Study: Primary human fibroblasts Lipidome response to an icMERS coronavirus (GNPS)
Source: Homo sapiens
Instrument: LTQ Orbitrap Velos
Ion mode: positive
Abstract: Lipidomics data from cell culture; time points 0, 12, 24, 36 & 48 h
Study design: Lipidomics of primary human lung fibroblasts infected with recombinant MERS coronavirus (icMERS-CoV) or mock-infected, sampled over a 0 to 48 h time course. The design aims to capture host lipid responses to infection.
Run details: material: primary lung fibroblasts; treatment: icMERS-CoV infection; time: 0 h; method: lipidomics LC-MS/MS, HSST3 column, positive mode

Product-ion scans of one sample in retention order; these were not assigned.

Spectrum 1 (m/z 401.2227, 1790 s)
{201.1399, 0.126}
{255.2211, 0.035}
{271.2166, 0.039}
{273.2164, 0.023}
{289.2787, 0.025}
{300.3273, 0.035}
{311.3564, 0.283}
{312.3848, 0.068}
{327.1634, 0.037}
{329.2198, 0.110}
{341.3845, 0.044}
{343.3058, 0.034}
{345.3514, 1.000}
{346.2556, 0.069}
{354.1378, 0.023}
{383.3822, 0.274}
{384.2812, 0.073}

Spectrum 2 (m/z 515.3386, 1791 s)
{246.1029, 0.021}
{347.1389, 0.080}
{385.1907, 0.053}
{403.2018, 0.271}
{441.2540, 0.359}
{459.2642, 1.000}
{497.3157, 0.037}

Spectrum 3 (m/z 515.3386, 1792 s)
{441.3425, 0.211}
{457.4812, 0.021}
{459.3797, 1.000}
{460.4807, 0.023}
{497.3802, 0.173}
{498.4768, 0.053}

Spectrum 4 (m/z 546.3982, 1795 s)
{283.2568, 1.000}
{284.0043, 0.035}
{301.1700, 0.468}
{469.4167, 0.155}
{511.3092, 0.024}
{527.9355, 0.040}
{528.7538, 0.134}
{529.4225, 0.750}

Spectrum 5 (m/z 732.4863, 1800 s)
{101.0595, 0.628}
{111.0438, 0.101}
{115.0751, 0.030}
{129.0542, 0.046}
{169.0855, 0.116}
{183.1009, 0.043}
{184.0728, 0.803}
{187.0958, 0.227}
{211.2052, 0.036}
{227.1272, 0.026}
{229.2155, 0.132}
{241.1428, 0.271}
{269.2467, 0.141}
{283.2624, 1.000}
{287.1482, 0.727}
{301.1643, 0.027}
{373.1845, 0.025}
{469.3513, 0.240}
{487.2521, 0.031}

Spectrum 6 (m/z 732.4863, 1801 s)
{184.0789, 0.092}
{283.2875, 0.519}
{287.1487, 0.271}
{469.4258, 0.318}
{487.2864, 1.000}
{488.2078, 0.024}
{597.4818, 0.074}
{655.5309, 0.280}
{715.0449, 0.059}
{715.7191, 0.051}

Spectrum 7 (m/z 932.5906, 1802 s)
{101.0594, 0.232}
{111.0437, 0.115}
{115.0750, 0.345}
{129.0540, 0.081}
{169.0853, 0.049}
{183.1008, 0.166}
{187.0957, 0.167}
{201.1113, 0.105}
{241.1426, 0.166}
{255.1581, 0.111}
{269.2464, 1.000}
{283.2624, 0.024}
{301.1635, 0.238}
{315.1789, 0.068}
{387.1992, 0.039}
{455.3352, 0.089}
{469.3511, 0.126}
{501.2675, 0.024}

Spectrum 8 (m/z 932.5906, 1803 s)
{241.2353, 0.036}
{255.2544, 0.036}
{269.2882, 0.746}
{301.1810, 0.380}
{315.2120, 0.181}
{387.3233, 0.048}
{441.3103, 0.035}
{455.4858, 0.240}
{469.4478, 0.937}
{501.3853, 0.850}
{629.4979, 0.123}
{655.5499, 0.840}
{669.6102, 0.713}
{687.4598, 1.000}
{688.3927, 0.040}
{783.6591, 0.084}
{797.7546, 0.074}
{854.9877, 0.039}
{855.6993, 0.852}
{856.5299, 0.033}
{915.1151, 0.036}
{915.8062, 0.044}

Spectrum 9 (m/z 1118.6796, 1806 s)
{269.2860, 0.582}
{287.1556, 0.065}
{301.1213, 0.230}
{427.2837, 0.059}
{455.4060, 0.342}
{469.4787, 0.591}
{487.3672, 0.482}
{501.2762, 0.264}
{573.3972, 0.065}
{641.5824, 0.101}
{655.5580, 0.744}
{669.5668, 0.214}
{687.5477, 0.726}
{783.6959, 0.057}
{815.5780, 0.122}
{841.6840, 0.458}
{855.6510, 0.908}
{873.5743, 1.000}
{969.5626, 0.053}
{983.7117, 0.190}
{1033.7717, 0.072}
{1041.8190, 0.748}

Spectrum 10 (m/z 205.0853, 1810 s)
{109.1396, 0.322}
{121.1430, 0.134}
{123.1629, 0.113}
{129.1034, 0.145}
{135.1447, 0.382}
{145.0237, 0.554}
{145.8142, 0.154}
{147.0273, 0.366}
{149.1062, 1.000}
{161.1621, 0.101}
{164.1233, 0.206}
{187.2224, 0.585}
{188.1495, 0.188}

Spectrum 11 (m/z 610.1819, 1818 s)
{147.0649, 0.041}
{149.0443, 0.483}
{167.0548, 0.112}
{221.0834, 0.552}
{225.0421, 0.076}
{239.0940, 0.296}
{266.9980, 0.182}
{268.9776, 0.032}
{281.0501, 0.323}
{285.0085, 1.000}
{299.0606, 0.456}
{311.2937, 0.101}
{326.9642, 0.034}
{339.0354, 0.025}
{344.9749, 0.154}
{355.0686, 0.806}
{359.0266, 0.031}
{400.9831, 0.276}
{415.0350, 0.062}
{418.9936, 0.174}

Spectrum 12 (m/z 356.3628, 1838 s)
{95.0858, 0.064}
{97.1011, 0.048}
{103.0386, 0.035}
{109.1006, 0.049}
{111.0795, 0.025}
{117.8521, 0.032}
{165.0971, 0.026}
{166.8237, 0.028}
{169.1269, 0.029}
{172.0799, 0.025}
{268.0001, 0.070}
{268.2988, 0.041}
{282.3139, 0.070}
{285.0083, 0.216}
{286.0086, 0.303}
{287.0058, 0.137}
{295.2984, 1.000}
{296.3308, 0.124}
{310.3450, 0.088}
{325.3286, 0.101}
{338.3403, 0.970}
